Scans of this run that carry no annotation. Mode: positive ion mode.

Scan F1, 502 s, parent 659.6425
{"data": {"111.041": 623,"132.841": 681,"134.999": 594,"174.835": 638,"254.143": 696,"315.068": 681,"315.227": 522,"339.302": 551,"340.931": 507,"358.283": 638,"517.308": 681,"557.422": 652,"576.177": 609,"576.430": 623,"589.324": 681,"603.240": 536,"621.711": 594,"626.862": 681,"630.100": 638,"641.479": 638,"643.426": 681,"652.447": 566,"653.438": 884,"653.952": 566,"654.441": 594,"656.443": 580,"657.350": 725,"657.453": 1000}}

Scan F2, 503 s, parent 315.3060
{"data": {"182.105": 1000,"183.006": 426,"211.754": 389,"229.068": 648,"236.004": 648,"249.913": 945,"275.901": 519,"277.181": 593,"313.121": 593,"313.207": 908,"313.319": 556,"313.364": 611}}

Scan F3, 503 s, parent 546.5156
{"data": {"86.033": 598,"120.984": 549,"275.016": 610,"281.999": 439,"291.161": 561,"296.983": 500,"298.339": 549,"332.025": 671,"354.882": 585,"404.933": 524,"407.946": 573,"463.330": 464,"463.373": 561,"463.403": 1000,"476.738": 585,"477.229": 500,"481.342": 549,"482.259": 439,"502.654": 768,"502.873": 524,"503.230": 464,"503.310": 500,"536.702": 549,"543.294": 817,"543.421": 915,"543.895": 488,"544.388": 805,"544.423": 573}}

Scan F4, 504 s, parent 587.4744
{"data": {"107.008": 962,"142.936": 827,"151.034": 750,"151.906": 558,"177.047": 577,"189.012": 788,"204.952": 769,"260.132": 673,"261.138": 750,"270.982": 1000,"278.186": 635,"286.205": 1000,"314.997": 712,"316.015": 923,"380.950": 577,"388.396": 538,"389.201": 577,"437.088": 692,"448.966": 519,"471.176": 750,"473.879": 519,"483.347": 558,"484.376": 519,"551.359": 615,"584.883": 904,"585.393": 500,"585.465": 962,"585.513": 500}}

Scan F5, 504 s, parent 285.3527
{"data": {"111.079": 707,"117.093": 896,"139.115": 1000,"149.130": 276,"175.924": 638,"178.161": 724,"191.176": 517,"201.184": 759,"223.093": 690,"243.308": 759,"267.260": 621,"283.120": 672}}

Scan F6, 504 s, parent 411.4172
{"data": {"157.999": 732,"205.220": 518,"238.207": 625,"248.092": 464,"264.263": 1000,"267.120": 375,"292.239": 589,"308.291": 678,"325.125": 553,"345.147": 607,"351.068": 571,"353.283": 607,"369.212": 393,"372.331": 339,"378.402": 696,"385.218": 571,"392.213": 518,"393.428": 464,"396.429": 268,"399.963": 179,"409.032": 464,"409.177": 643,"409.209": 607,"409.306": 750}}

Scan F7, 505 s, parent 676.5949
{"data": {"135.003": 210,"141.091": 306,"166.060": 210,"214.103": 210,"240.300": 204,"251.833": 215,"345.191": 263,"349.269": 430,"360.236": 253,"383.673": 274,"410.466": 258,"417.206": 253,"420.255": 210,"452.434": 226,"535.371": 247,"607.856": 220,"641.942": 296,"642.420": 1000,"642.623": 247,"642.922": 457,"643.419": 479,"643.470": 301,"643.920": 269,"644.448": 285,"655.968": 365,"661.591": 237,"674.469": 215,"674.577": 242}}

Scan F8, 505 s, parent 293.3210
{"data": {"75.968": 180,"90.975": 148,"102.093": 211,"103.097": 172,"136.983": 56,"144.013": 166,"160.132": 1000,"161.137": 158,"169.033": 63,"234.125": 88,"235.094": 130,"242.254": 144,"242.275": 56,"273.214": 215,"274.218": 141,"276.923": 77,"291.219": 67}}

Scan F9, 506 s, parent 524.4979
{"data": {"164.855": 559,"168.890": 721,"178.788": 750,"184.906": 618,"240.911": 662,"272.786": 412,"285.065": 456,"341.258": 809,"355.212": 486,"381.156": 544,"382.883": 633,"389.173": 412,"419.681": 515,"440.018": 427,"455.364": 515,"499.990": 633,"509.458": 603,"522.175": 662,"522.321": 677,"522.402": 1000,"522.592": 1000}}

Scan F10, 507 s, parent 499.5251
{"data": {"169.188": 594,"180.779": 391,"210.066": 217,"226.949": 1000,"261.209": 754,"310.283": 942,"320.862": 493,"331.069": 551,"341.236": 551,"349.237": 580,"362.930": 536,"364.881": 507,"366.145": 377,"418.886": 362,"434.352": 232,"439.317": 406,"440.319": 652,"443.804": 493,"457.128": 435,"458.938": 493,"459.190": 638,"478.408": 333,"496.335": 623,"497.359": 464,"497.408": 449,"497.790": 914}}

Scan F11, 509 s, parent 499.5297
{"data": {"125.091": 553,"171.065": 434,"175.104": 540,"175.149": 710,"200.141": 619,"213.158": 421,"226.962": 737,"233.170": 671,"239.992": 474,"273.171": 632,"282.237": 461,"292.845": 448,"294.926": 421,"296.860": 474,"320.859": 658,"323.212": 527,"355.268": 579,"361.976": 500,"362.919": 487,"433.167": 448,"453.816": 553,"457.401": 434,"463.288": 1000,"463.344": 553,"465.222": 553,"497.240": 540,"497.275": 448,"497.359": 487}}

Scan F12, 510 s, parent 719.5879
{"data": {"105.068": 337,"133.085": 256,"135.006": 302,"178.103": 262,"213.989": 244,"221.080": 238,"239.085": 238,"256.117": 238,"263.236": 256,"266.107": 314,"270.979": 297,"272.159": 256,"283.112": 390,"287.146": 256,"295.128": 238,"295.822": 273,"430.915": 419,"444.337": 267,"556.418": 262,"599.450": 1000,"600.453": 413,"600.531": 273,"639.448": 425,"683.404": 285,"685.877": 238,"686.961": 262,"716.566": 250,"717.495": 244}}

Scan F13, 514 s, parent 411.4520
{"data": {"229.038": 750,"236.996": 467,"239.918": 1000,"247.259": 550,"271.306": 700,"286.913": 434,"296.907": 700,"313.361": 767,"328.672": 183,"335.227": 917,"367.928": 700,"375.710": 400,"377.416": 250,"379.363": 567,"381.304": 784,"407.340": 150,"407.368": 517,"407.657": 550,"407.705": 317,"408.179": 333,"409.133": 650,"409.229": 300}}

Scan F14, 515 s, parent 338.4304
{"data": {"97.062": 347,"97.089": 361,"133.160": 354,"153.124": 299,"156.136": 340,"157.077": 272,"168.146": 292,"202.987": 272,"204.252": 197,"205.189": 354,"206.202": 204,"212.202": 218,"219.210": 286,"234.155": 388,"247.239": 286,"268.263": 272,"279.266": 197,"282.275": 231,"296.160": 224,"296.318": 279,"299.178": 306,"303.308": 272,"304.307": 272,"309.361": 429,"321.312": 1000,"322.316": 578,"323.319": 204,"336.251": 197}}

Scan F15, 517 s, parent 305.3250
{"data": {"105.027": 895,"153.127": 614,"158.966": 860,"212.029": 1000,"236.200": 702,"240.044": 526,"257.776": 842,"264.130": 579,"271.864": 509,"288.198": 877,"299.278": 737,"303.106": 614,"303.134": 860}}

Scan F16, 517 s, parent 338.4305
{"data": {"111.087": 320,"135.000": 313,"163.150": 143,"171.025": 408,"184.165": 211,"198.198": 224,"199.090": 156,"212.197": 320,"240.057": 224,"246.721": 265,"248.258": 306,"252.237": 224,"254.264": 326,"257.249": 245,"259.850": 88,"260.890": 156,"268.257": 204,"284.065": 272,"296.291": 347,"298.875": 231,"300.250": 41,"303.300": 190,"304.301": 252,"317.379": 374,"321.314": 1000,"336.175": 197,"336.339": 170}}

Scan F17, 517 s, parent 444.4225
{"data": {"131.902": 603,"135.006": 931,"189.162": 638,"243.109": 621,"270.977": 621,"296.914": 879,"306.903": 500,"310.984": 638,"312.801": 379,"335.220": 517,"336.744": 586,"346.083": 707,"354.721": 534,"359.202": 1000,"402.347": 603,"425.374": 397,"429.245": 586,"429.360": 483,"441.301": 707,"441.347": 690,"441.380": 586,"442.317": 621,"442.355": 569,"442.405": 759}}

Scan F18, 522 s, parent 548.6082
{"data": {"140.081": 631,"185.131": 877,"199.089": 491,"235.127": 754,"298.351": 825,"299.371": 754,"301.720": 790,"311.237": 614,"323.194": 561,"330.742": 631,"345.006": 666,"352.894": 579,"399.208": 684,"413.258": 649,"481.302": 579,"487.367": 1000,"487.925": 526,"492.335": 579,"495.333": 702,"512.787": 772,"521.688": 596,"541.943": 474,"545.357": 702,"545.432": 737,"546.376": 631,"546.431": 596}}

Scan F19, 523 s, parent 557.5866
{"data": {"166.058": 215,"183.210": 225,"202.991": 285,"270.981": 170,"271.152": 245,"305.301": 150,"323.208": 225,"332.220": 210,"344.980": 190,"347.888": 240,"357.172": 185,"372.899": 185,"400.911": 200,"406.954": 170,"407.191": 220,"417.230": 250,"425.128": 220,"469.535": 130,"470.204": 190,"473.978": 200,"540.512": 185,"552.373": 175,"553.876": 845,"554.383": 1000,"554.882": 255,"555.309": 200,"555.384": 180,"555.426": 255}}

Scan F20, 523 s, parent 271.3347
{"data": {"107.047": 690,"127.003": 476,"133.096": 429,"160.132": 500,"184.092": 512,"198.105": 476,"199.134": 440,"201.079": 560,"217.065": 190,"241.099": 560,"242.151": 179,"243.226": 1000,"245.236": 476,"252.303": 190,"269.163": 440}}

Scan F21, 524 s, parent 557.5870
{"data": {"166.086": 133,"226.958": 109,"283.126": 109,"287.982": 88,"356.071": 93,"360.247": 144,"395.293": 117,"411.078": 93,"413.288": 88,"419.517": 131,"443.883": 88,"463.977": 85,"469.225": 104,"488.334": 96,"517.243": 93,"534.404": 144,"541.460": 99,"544.182": 88,"553.365": 115,"553.884": 91,"554.381": 1000,"554.881": 296,"555.290": 125,"555.359": 99,"555.390": 149,"555.759": 117,"555.834": 101,"555.890": 109}}

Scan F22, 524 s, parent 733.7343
{"data": {"135.000": 400,"135.045": 484,"153.095": 411,"156.987": 463,"171.132": 442,"229.028": 347,"268.295": 526,"285.128": 379,"294.932": 411,"302.931": 484,"381.326": 453,"393.262": 442,"447.171": 347,"459.905": 390,"504.368": 400,"526.886": 484,"529.951": 358,"574.958": 463,"613.470": 432,"646.497": 432,"648.502": 421,"692.760": 716,"704.547": 579,"714.772": 516,"719.766": 811,"730.601": 558,"731.418": 442,"731.523": 1000}}

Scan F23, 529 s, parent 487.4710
{"data": {"241.038": 205,"242.086": 242,"270.977": 286,"283.153": 280,"317.123": 168,"323.223": 230,"352.894": 286,"354.024": 255,"368.238": 217,"403.086": 286,"411.329": 205,"416.446": 261,"420.881": 249,"421.918": 193,"426.352": 236,"429.385": 162,"440.887": 180,"467.365": 199,"484.337": 236,"485.230": 180,"485.300": 528,"485.357": 565,"485.784": 1000}}

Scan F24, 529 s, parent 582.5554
{"data": {"171.971": 698,"197.188": 730,"226.967": 730,"243.165": 841,"259.126": 1000,"296.184": 651,"314.994": 619,"341.210": 698,"364.027": 666,"367.848": 730,"369.093": 969,"444.873": 651,"450.008": 603,"466.875": 619,"495.285": 635,"498.914": 619,"512.292": 635,"516.936": 635,"518.972": 666,"524.365": 698,"538.373": 810,"553.412": 603,"561.017": 698,"566.535": 619,"580.358": 698,"580.414": 730,"580.487": 969,"581.040": 698}}

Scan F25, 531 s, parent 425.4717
{"data": {"92.998": 451,"110.863": 704,"121.095": 479,"134.994": 606,"135.075": 521,"209.092": 521,"220.982": 620,"253.316": 704,"270.978": 507,"275.161": 521,"287.965": 563,"290.961": 577,"301.281": 465,"321.083": 591,"357.142": 718,"360.946": 521,"384.754": 718,"396.850": 591,"407.171": 465,"409.197": 507,"410.434": 493,"417.962": 577,"421.243": 451,"421.705": 507,"423.148": 775,"423.234": 915,"423.314": 1000}}

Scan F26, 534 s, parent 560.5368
{"data": {"135.004": 587,"173.079": 573,"176.135": 520,"176.997": 560,"219.983": 440,"249.103": 573,"250.247": 654,"279.199": 494,"345.203": 787,"364.900": 547,"387.170": 533,"392.182": 507,"404.909": 467,"406.962": 600,"423.947": 614,"439.855": 480,"482.434": 507,"486.472": 627,"490.320": 1000,"496.831": 707,"522.475": 467,"545.516": 453,"557.295": 520,"557.328": 520,"557.361": 800,"557.432": 640,"557.906": 533,"558.497": 467}}

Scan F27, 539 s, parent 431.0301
{"data": {"78.050": 190,"108.086": 230,"125.133": 161,"135.110": 259,"145.904": 178,"158.963": 264,"184.890": 305,"185.042": 293,"197.012": 253,"200.034": 161,"226.948": 1000,"228.960": 230,"259.036": 190,"294.937": 425,"311.285": 236,"345.136": 195,"362.925": 747,"362.995": 247,"363.928": 190,"371.146": 161,"398.874": 178,"404.738": 190,"411.435": 190,"426.216": 253,"428.438": 195,"429.167": 167,"429.229": 236,"429.316": 586}}

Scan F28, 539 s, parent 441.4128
{"data": {"86.890": 711,"109.075": 96,"118.943": 96,"133.986": 731,"135.008": 769,"156.074": 1000,"157.042": 923,"204.953": 519,"245.966": 442,"247.019": 731,"273.089": 634,"287.743": 827,"289.111": 673,"289.182": 192,"333.023": 731,"372.823": 442,"385.227": 769,"388.330": 519,"393.291": 693,"427.396": 500,"439.234": 577}}

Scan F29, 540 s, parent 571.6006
{"data": {"109.044": 431,"115.112": 579,"135.004": 421,"158.961": 400,"173.150": 463,"214.153": 516,"232.976": 547,"239.971": 674,"243.177": 400,"273.191": 663,"305.131": 389,"309.985": 431,"318.177": 431,"330.237": 600,"355.186": 389,"359.259": 989,"429.831": 410,"441.297": 484,"471.229": 442,"489.470": 368,"503.342": 421,"506.262": 368,"523.277": 442,"532.751": 368,"538.376": 379,"552.501": 547,"569.320": 1000,"569.369": 537}}

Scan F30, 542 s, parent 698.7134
{"data": {"107.966": 349,"255.277": 381,"269.964": 421,"270.977": 333,"315.217": 381,"337.110": 357,"342.922": 357,"362.931": 349,"363.902": 357,"363.936": 389,"366.899": 325,"387.323": 381,"414.954": 381,"419.242": 365,"467.379": 325,"469.148": 341,"496.114": 349,"540.346": 349,"559.914": 444,"564.030": 373,"566.890": 1000,"566.931": 365,"631.439": 381,"633.937": 349,"634.924": 468,"664.887": 357,"696.562": 333,"697.174": 341}}

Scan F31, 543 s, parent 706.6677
{"data": {"120.981": 563,"194.060": 850,"216.916": 500,"217.089": 650,"226.947": 1000,"227.949": 538,"265.916": 563,"265.964": 575,"288.922": 625,"314.996": 500,"338.020": 487,"345.954": 612,"379.181": 525,"449.266": 675,"463.245": 513,"469.230": 563,"495.852": 612,"507.287": 550,"529.320": 600,"559.505": 575,"670.005": 563,"676.761": 637,"677.041": 750,"696.302": 600,"703.532": 863,"704.496": 550,"704.839": 500,"705.002": 550}}

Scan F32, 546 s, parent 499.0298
{"data": {"78.963": 235,"123.006": 90,"134.110": 285,"155.843": 170,"158.963": 200,"206.105": 180,"226.949": 1000,"227.952": 265,"268.952": 175,"278.828": 85,"292.961": 185,"294.931": 150,"313.316": 210,"362.917": 195,"362.946": 210,"364.893": 170,"409.931": 175,"417.735": 180,"442.280": 190,"454.274": 230,"458.943": 145,"472.919": 95,"473.248": 175,"496.229": 175,"497.236": 195,"497.268": 520,"497.340": 170}}

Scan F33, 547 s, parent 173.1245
{"data": {"91.860": 675,"134.055": 279,"155.054": 256,"171.091": 1000}}

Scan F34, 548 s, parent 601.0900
{"data": {"117.087": 430,"135.000": 505,"173.153": 452,"202.992": 484,"226.952": 602,"243.179": 1000,"254.912": 452,"272.191": 989,"291.213": 516,"301.219": 484,"317.007": 495,"331.235": 484,"360.758": 516,"370.253": 505,"388.273": 538,"394.870": 419,"402.295": 538,"409.499": 516,"466.907": 505,"468.127": 419,"469.286": 463,"469.411": 419,"491.929": 463,"517.263": 441,"535.247": 495,"562.347": 441,"567.896": 441,"583.359": 624}}

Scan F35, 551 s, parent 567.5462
{"data": {"79.018": 284,"111.960": 272,"144.171": 222,"158.963": 444,"218.026": 327,"226.953": 463,"232.214": 253,"252.266": 321,"257.195": 253,"257.933": 265,"260.946": 290,"263.233": 235,"270.966": 253,"278.260": 259,"293.213": 235,"294.930": 284,"321.205": 235,"361.439": 247,"362.930": 327,"367.067": 228,"430.911": 1000,"457.934": 235,"498.905": 272,"538.887": 302,"543.312": 272,"564.918": 414,"565.377": 247,"565.418": 265}}

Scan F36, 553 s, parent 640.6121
{"data": {"151.000": 685,"171.093": 493,"184.096": 589,"189.210": 576,"217.163": 576,"232.941": 712,"260.989": 616,"271.023": 658,"281.138": 493,"289.034": 644,"311.347": 548,"317.195": 493,"375.962": 521,"413.444": 576,"497.821": 945,"505.040": 548,"569.421": 685,"572.984": 671,"573.946": 548,"576.590": 616,"607.510": 521,"610.407": 644,"610.461": 795,"611.516": 658,"612.028": 1000,"637.579": 630,"638.075": 576,"639.048": 904}}

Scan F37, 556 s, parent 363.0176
{"data": {"118.904": 156,"158.993": 477,"174.904": 85,"180.787": 85,"219.813": 91,"226.991": 1000,"227.229": 41,"227.989": 118,"229.199": 35,"245.003": 97,"294.981": 112,"297.043": 150,"298.224": 150,"302.248": 88,"305.207": 79,"324.104": 106,"360.190": 129,"360.429": 135,"361.184": 124,"361.213": 100,"361.232": 85,"361.242": 124}}

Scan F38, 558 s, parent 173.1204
{"data": {"155.106": 820,"157.120": 820,"159.071": 800,"159.099": 780,"161.202": 360,"170.888": 1000}}

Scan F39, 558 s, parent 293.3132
{"data": {"98.894": 171,"102.972": 149,"140.112": 189,"142.121": 193,"154.032": 118,"158.962": 733,"160.107": 197,"160.131": 1000,"161.133": 219,"210.996": 167,"226.950": 237,"227.031": 206,"244.150": 154,"251.022": 44,"266.176": 158,"274.225": 97,"291.118": 184}}

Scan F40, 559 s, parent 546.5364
{"data": {"135.000": 285,"239.130": 315,"245.062": 285,"262.249": 246,"271.989": 423,"274.179": 415,"294.144": 285,"305.145": 269,"315.001": 292,"342.959": 254,"350.216": 346,"364.931": 269,"372.919": 308,"383.795": 323,"406.946": 346,"428.281": 277,"463.190": 338,"475.936": 346,"481.085": 254,"482.212": 315,"482.268": 369,"488.326": 408,"500.843": 285,"503.244": 277,"534.300": 438,"543.276": 331,"543.381": 1000,"544.387": 315}}

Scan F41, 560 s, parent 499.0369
{"data": {"134.999": 185,"158.958": 185,"226.952": 1000,"227.952": 232,"294.940": 194,"298.013": 137,"303.937": 190,"303.968": 256,"321.237": 175,"362.928": 379,"365.011": 171,"377.293": 161,"411.152": 133,"430.913": 190,"431.921": 161,"433.942": 171,"441.280": 166,"450.486": 128,"455.309": 204,"456.831": 152,"457.103": 171,"457.344": 370,"458.346": 147,"481.718": 171,"495.870": 251,"496.298": 175,"497.226": 332,"497.296": 185}}

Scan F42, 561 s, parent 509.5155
{"data": {"126.860": 321,"129.990": 385,"137.963": 303,"142.938": 450,"190.981": 496,"226.144": 358,"240.961": 422,"268.958": 431,"270.975": 239,"285.798": 367,"287.962": 330,"307.694": 46,"309.981": 257,"315.000": 468,"324.895": 367,"430.929": 569,"431.499": 183,"439.150": 294,"446.810": 404,"466.974": 275,"501.432": 303,"505.057": 514,"507.107": 174,"507.197": 284,"507.291": 569,"507.328": 1000,"507.408": 220,"507.816": 450}}

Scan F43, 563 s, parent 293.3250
{"data": {"83.937": 112,"102.087": 82,"121.086": 99,"128.840": 99,"140.107": 103,"142.121": 99,"152.094": 43,"158.963": 351,"160.132": 1000,"160.865": 101,"161.129": 86,"162.117": 73,"168.074": 97,"226.955": 172,"269.065": 91,"273.216": 235,"291.149": 196,"291.185": 95}}

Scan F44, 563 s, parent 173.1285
{"data": {"75.902": 1000,"121.979": 643,"130.124": 750,"159.918": 554}}

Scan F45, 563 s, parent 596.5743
{"data": {"226.953": 479,"239.126": 406,"270.970": 438,"283.250": 479,"311.194": 427,"315.227": 552,"330.250": 438,"403.077": 427,"430.913": 1000,"442.396": 531,"448.237": 427,"456.825": 427,"494.540": 427,"495.434": 416,"506.901": 416,"514.897": 448,"517.569": 406,"527.293": 479,"528.857": 1000,"531.381": 416,"567.089": 510,"580.156": 552,"593.938": 541,"594.445": 489,"594.736": 573,"594.923": 864}}

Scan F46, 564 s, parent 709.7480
{"data": {"123.100": 500,"202.991": 428,"262.954": 500,"270.972": 500,"315.002": 1000,"321.158": 619,"347.992": 512,"352.076": 488,"430.926": 535,"436.967": 440,"443.011": 440,"448.907": 559,"476.903": 488,"541.113": 464,"581.782": 512,"615.015": 512,"640.450": 702,"640.955": 869,"641.433": 452,"655.305": 548,"663.778": 464,"673.425": 512,"680.476": 548,"688.086": 476,"690.812": 702,"705.868": 762,"707.447": 452,"707.487": 976}}

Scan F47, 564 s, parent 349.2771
{"data": {"189.932": 891,"226.946": 631,"307.254": 587,"309.204": 805,"346.723": 891,"347.079": 913,"347.124": 1000,"347.172": 696,"347.253": 739,"347.279": 370}}

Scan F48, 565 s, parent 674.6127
{"data": {"129.988": 102,"135.008": 109,"226.949": 121,"243.184": 136,"270.980": 161,"313.171": 102,"316.929": 119,"362.877": 104,"400.218": 104,"442.882": 114,"475.957": 126,"490.791": 119,"492.971": 136,"499.888": 106,"537.904": 178,"542.936": 292,"603.965": 129,"640.439": 797,"640.814": 116,"640.946": 1000,"641.446": 438,"641.950": 183,"671.014": 255,"671.479": 161,"671.508": 156,"672.438": 102,"672.506": 114,"673.085": 111}}

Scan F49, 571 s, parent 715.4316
{"data": {"135.001": 1000,"164.920": 863,"213.123": 470,"226.950": 350,"227.952": 350,"232.907": 769,"243.119": 342,"259.937": 342,"261.081": 461,"265.241": 342,"294.035": 393,"300.897": 350,"300.947": 367,"343.346": 393,"390.950": 530,"405.940": 419,"430.256": 359,"441.506": 359,"445.966": 367,"471.177": 376,"513.342": 367,"647.258": 991,"647.552": 453,"648.267": 367,"648.560": 556,"711.427": 419,"711.470": 461,"713.544": 539}}

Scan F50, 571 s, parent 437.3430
{"data": {"158.037": 460,"163.033": 572,"172.039": 492,"184.893": 460,"233.115": 556,"242.279": 715,"260.091": 683,"270.972": 556,"271.969": 762,"298.979": 619,"303.150": 445,"304.978": 1000,"346.976": 572,"350.242": 127,"353.123": 476,"359.803": 588,"369.220": 651,"370.985": 302,"375.201": 476,"391.293": 381,"394.345": 333,"435.199": 572,"435.373": 445}}

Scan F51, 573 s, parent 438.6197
{"data": {"86.093": 827,"152.970": 923,"198.114": 847,"243.293": 827,"244.296": 885,"269.112": 943,"270.976": 423,"297.176": 96,"327.235": 615,"372.163": 750,"397.263": 1000,"437.052": 577,"437.111": 596}}

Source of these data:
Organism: Homo sapiens
Instrument: maXis
Study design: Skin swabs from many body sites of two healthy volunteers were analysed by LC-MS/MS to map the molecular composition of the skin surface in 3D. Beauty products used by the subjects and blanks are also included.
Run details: extract: ethanol-water (1:1); method: electrospray ionization (positive), C18 reverse phase, maXis Impact; clinical group: healthy; material: skin swab
Data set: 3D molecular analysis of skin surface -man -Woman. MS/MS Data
